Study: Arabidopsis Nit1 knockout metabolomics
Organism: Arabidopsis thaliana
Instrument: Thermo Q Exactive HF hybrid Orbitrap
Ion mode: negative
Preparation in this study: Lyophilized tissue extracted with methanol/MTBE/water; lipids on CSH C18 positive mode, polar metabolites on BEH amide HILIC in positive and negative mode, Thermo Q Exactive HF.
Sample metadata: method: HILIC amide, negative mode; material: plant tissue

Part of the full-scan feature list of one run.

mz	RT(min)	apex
324.8077	5.00	3.0e5
121.0284	5.01	1.5e6
322.8107	5.01	3.1e5
96.9589	5.02	3.7e6
197.8075	5.02	3.3e6
195.8104	5.02	2.8e6
556.0664	5.02	2.0e6
199.8045	5.02	1.7e6
351.8616	5.02	1.5e6
315.8848	5.02	1.3e6
119.0271	5.02	1.1e6
119.0298	5.02	6.2e5
625.2156	5.02	4.4e5
480.1019	5.02	4.0e5
355.8555	5.02	3.7e5
201.8016	5.02	3.2e5
542.0501	5.02	3.2e5
96.9589	5.03	2.1e6
181.0136	5.04	3.2e6
389.1245	5.05	2.7e5
215.0922	5.05	2.7e5
551.1779	5.06	3.3e6
91.0025	5.06	2.0e6
75.0075	5.06	8.6e5
132.8668	5.07	1.8e6
71.0125	5.07	1.8e6
134.8640	5.07	1.3e6
614.1738	5.07	5.5e5
136.8621	5.07	5.4e5
224.0047	5.07	3.1e5
278.0671	5.07	2.9e5
399.1698	5.08	1.5e6
277.0203	5.08	1.4e6
83.0126	5.08	8.1e5
242.0154	5.08	4.4e5
581.1889	5.08	3.2e5
91.0025	5.09	2.0e6
103.0025	5.10	2.1e6
132.8668	5.10	1.9e6
71.0125	5.10	1.7e6
85.0283	5.10	1.6e6
156.0657	5.10	1.4e6
381.1155	5.10	6.1e5
354.0965	5.10	4.3e5
400.1733	5.10	3.0e5
422.1310	5.10	3.0e5
640.1534	5.11	1.5e6
318.1197	5.11	1.0e6
623.1630	5.11	4.3e5
613.1340	5.11	3.4e5
85.0282	5.12	1.7e6
101.0232	5.12	7.8e5
406.1359	5.12	4.2e5
379.1250	5.12	3.6e5
96.9588	5.12	3.5e5
281.0703	5.14	4.3e5
297.1193	5.14	3.6e6
91.0025	5.14	2.0e6
261.0254	5.14	1.8e6
241.8989	5.14	1.1e6
216.8767	5.14	9.5e5
280.0393	5.14	7.9e5
83.0126	5.14	6.6e5
319.0308	5.14	3.8e5
197.8075	5.15	3.6e6
214.8797	5.15	3.0e6
195.8104	5.15	2.8e6
96.9589	5.15	2.0e6
351.8616	5.15	1.5e6
353.8586	5.15	1.3e6
542.0508	5.15	8.0e5
201.8016	5.15	3.9e5
115.5232	5.15	3.9e5
71.0125	5.17	1.3e6
168.8863	5.17	3.6e5
421.1655	5.18	6.6e5
301.0203	5.19	9.1e5
239.0772	5.19	6.1e5
487.1249	5.20	1.4e6
87.0075	5.21	3.1e6
322.0933	5.23	5.7e5
189.0035	5.23	5.6e5
379.1977	5.23	4.0e5
311.1351	5.23	3.3e5
209.0664	5.23	2.8e5
438.9831	5.23	2.6e5
335.0987	5.24	9.3e5
297.1193	5.24	2.9e6
91.0024	5.27	1.9e6
476.8644	5.27	6.4e5
446.0466	5.27	5.6e5
395.1926	5.27	4.5e5
299.9855	5.28	2.9e6
119.2660	5.28	2.3e6
119.2687	5.28	1.2e6
315.0119	5.28	7.7e5
241.0023	5.28	7.4e5
169.0400	5.28	6.7e5
95.9510	5.28	5.8e5
194.9270	5.28	5.3e5
119.5167	5.28	4.5e5
379.9429	5.28	4.4e5
98.9547	5.28	4.0e5
575.0331	5.28	3.9e5
223.0280	5.28	3.9e5
474.0804	5.28	3.6e5
160.8411	5.28	2.3e6
162.8382	5.28	2.1e6
315.8847	5.28	1.9e6
164.8353	5.28	6.3e5
320.9594	5.28	6.1e5
185.0172	5.28	3.5e5
201.8016	5.28	3.1e5
187.8604	5.29	3.8e6
197.8075	5.29	2.6e6
189.8575	5.29	2.2e6
195.8104	5.29	2.0e6
199.8045	5.29	1.3e6
351.8616	5.29	1.3e6
353.8586	5.29	9.6e5
475.1461	5.29	3.3e5
185.8651	5.29	2.8e5
111.0076	5.30	2.3e6
216.8767	5.30	8.6e5
85.0282	5.30	7.9e5
141.8671	5.30	4.2e5
302.0884	5.31	6.1e5
129.0183	5.31	4.1e6
347.0259	5.31	1.5e6
365.0364	5.31	5.8e5
71.0125	5.32	1.1e6
241.8989	5.32	1.0e6
146.9377	5.32	3.2e5
91.0025	5.33	2.0e6
327.1089	5.33	1.0e6
96.9589	5.34	1.4e6
497.1307	5.34	3.0e5
574.0373	5.34	2.8e5
554.3471	5.34	1.2e6
111.0076	5.36	2.4e6
85.0283	5.36	9.5e5
175.0241	5.36	4.7e5
112.9868	5.37	2.0e6
481.1213	5.37	1.6e6
132.8668	5.37	1.3e6
133.0132	5.37	1.0e6
83.0126	5.37	4.6e5
292.0830	5.37	3.7e5
136.8621	5.37	3.7e5
311.1351	5.37	3.0e5
147.0289	5.37	2.9e5
130.0216	5.37	2.9e5
119.0339	5.39	8.5e5
400.0744	5.39	4.0e5
89.0232	5.39	3.8e5
441.1983	5.39	3.4e5
325.1143	5.39	8.6e5
194.0488	5.39	3.9e5
492.1044	5.40	2.7e6
207.0295	5.40	2.3e6
115.0025	5.42	8.6e5
441.1436	5.42	3.6e5
531.0998	5.43	6.7e5
84.7677	5.44	1.9e6
115.0024	5.44	1.8e6
437.0398	5.44	1.4e6
149.0233	5.44	1.3e6
84.7694	5.44	1.1e6
164.0469	5.44	8.7e5
248.0800	5.44	8.3e5
419.0296	5.44	5.2e5
85.0186	5.44	3.4e5
436.0744	5.44	3.0e5
179.0706	5.45	1.4e6
120.0159	5.45	7.8e5
560.0214	5.45	5.9e5
121.0284	5.45	5.6e5
497.1679	5.45	5.3e5
120.0186	5.45	4.1e5
122.9746	5.45	3.6e5
98.9547	5.45	3.2e5
194.9270	5.45	3.0e5
679.1529	5.45	2.8e5
297.1193	5.47	4.1e6
151.0252	5.47	7.3e5
307.0843	5.47	5.9e5
438.9979	5.47	5.3e5
270.0443	5.47	4.1e5
385.1545	5.47	2.9e5
319.0939	5.49	6.2e5
91.0024	5.50	1.9e6
160.8411	5.50	5.5e5
97.0031	5.51	8.0e5
189.8575	5.51	6.6e5
162.8382	5.51	4.8e5
315.8845	5.51	3.9e5
502.0158	5.51	3.2e5
96.9589	5.52	3.9e6
514.0193	5.52	2.3e6
108.5153	5.52	1.0e6
